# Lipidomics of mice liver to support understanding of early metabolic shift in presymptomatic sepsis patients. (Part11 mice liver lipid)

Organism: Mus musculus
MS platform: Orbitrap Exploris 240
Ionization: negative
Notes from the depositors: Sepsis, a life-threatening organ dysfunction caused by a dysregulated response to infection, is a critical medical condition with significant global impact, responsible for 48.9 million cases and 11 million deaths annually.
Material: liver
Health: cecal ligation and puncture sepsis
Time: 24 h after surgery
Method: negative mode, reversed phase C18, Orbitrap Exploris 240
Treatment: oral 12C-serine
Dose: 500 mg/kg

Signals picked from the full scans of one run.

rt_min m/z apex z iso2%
0.54 223.840 1.1e5 - -
0.54 494.106 9.0e4 - -
0.54 261.892 8.6e4 - -
0.54 311.875 5.1e4 - -
0.55 219.950 1.5e5 - -
0.56 222.856 5.4e4 - -
0.56 335.061 5.2e4 - -
0.57 267.074 2.2e5 - -
0.57 264.934 2.1e5 - -
0.57 316.948 1.7e5 - -
0.57 312.095 1.4e5 - -
0.57 416.883 1.1e5 - -
0.57 614.828 1.1e5 - -
0.57 348.895 1.1e5 - -
0.57 530.867 1.0e5 - -
0.57 630.801 1.0e5 - -
0.57 400.909 9.9e4 - -
0.57 446.905 9.5e4 - -
0.57 484.870 9.2e4 - -
0.57 682.815 9.1e4 - -
0.57 500.844 9.0e4 - -
0.57 660.823 7.0e4 - -
0.57 636.819 6.2e4 - -
0.57 720.782 5.6e4 - -
0.57 744.786 5.4e4 - -
0.58 394.891 2.8e5 - -
0.58 378.918 2.8e5 1 7
0.58 332.922 1.8e5 - -
0.58 462.879 1.7e5 - -
0.58 294.954 1.6e5 - -
0.58 410.866 1.5e5 - -
0.58 478.853 1.4e5 - -
0.58 546.841 1.3e5 - -
0.58 227.140 9.0e4 - -
0.58 248.924 7.8e4 - -
0.58 676.799 7.7e4 - -
0.58 562.814 7.2e4 - -
0.58 766.777 7.1e4 - -
0.58 280.908 7.1e4 - -
0.58 698.789 7.0e4 - -
0.58 646.777 6.8e4 - -
0.58 568.832 6.6e4 - -
0.58 584.806 5.7e4 - -
0.58 432.857 4.9e4 - -
0.59 326.904 1.6e5 - -
0.59 592.837 1.1e5 - -
0.59 692.773 6.1e4 - -
0.59 760.760 5.8e4 - -
0.60 258.917 9.3e4 - -
0.60 608.811 8.8e4 - -
0.60 540.824 7.9e4 - -
0.60 472.836 5.3e4 - -
0.61 204.974 1.7e5 - -
0.61 524.850 1.2e5 - -
0.61 738.768 5.1e4 - -
0.62 456.862 1.5e5 - -
0.62 424.911 7.4e4 1 -
0.64 260.932 2.0e5 - -
0.64 262.930 1.6e5 - -
0.64 230.958 1.5e5 - -
0.64 586.820 1.3e5 - -
0.64 272.959 1.0e5 - -
0.64 289.938 9.0e4 - -
0.64 251.966 8.3e4 - -
0.64 360.828 8.0e4 - -
0.64 290.934 7.7e4 - -
0.64 241.039 6.5e4 - -
0.64 264.927 5.5e4 - -
0.64 466.964 5.4e4 - -
0.64 283.938 5.0e4 - -
0.65 342.992 2.3e5 - -
0.65 329.927 2.3e5 1 44
0.65 375.932 2.0e5 - -
0.65 224.027 1.1e5 - -
0.65 225.008 9.0e4 - -
0.65 385.961 8.5e4 - -
0.65 225.025 8.3e4 - -
0.65 355.009 8.2e4 - -
0.65 339.956 7.9e4 - -
0.65 540.964 6.4e4 - -
0.65 406.990 5.5e4 - -
0.65 362.825 5.2e4 - -
0.65 369.985 5.0e4 - -
0.65 358.830 4.9e4 - -
0.66 283.006 2.6e5 - -
0.66 299.935 2.0e5 - -
0.66 365.904 1.7e5 - -
0.66 289.906 1.7e5 - -
0.66 219.060 1.1e5 - -
0.66 367.900 1.1e5 - -
0.66 330.992 1.0e5 - -
0.66 291.903 9.4e4 - -
0.66 325.017 9.3e4 - -
0.66 309.963 9.2e4 - -
0.66 301.931 8.7e4 - -
0.66 377.929 7.1e4 - -
0.66 253.015 6.9e4 - -
0.66 247.963 5.0e4 - -
0.68 254.957 1.0e5 - -
0.68 327.015 8.3e4 - -
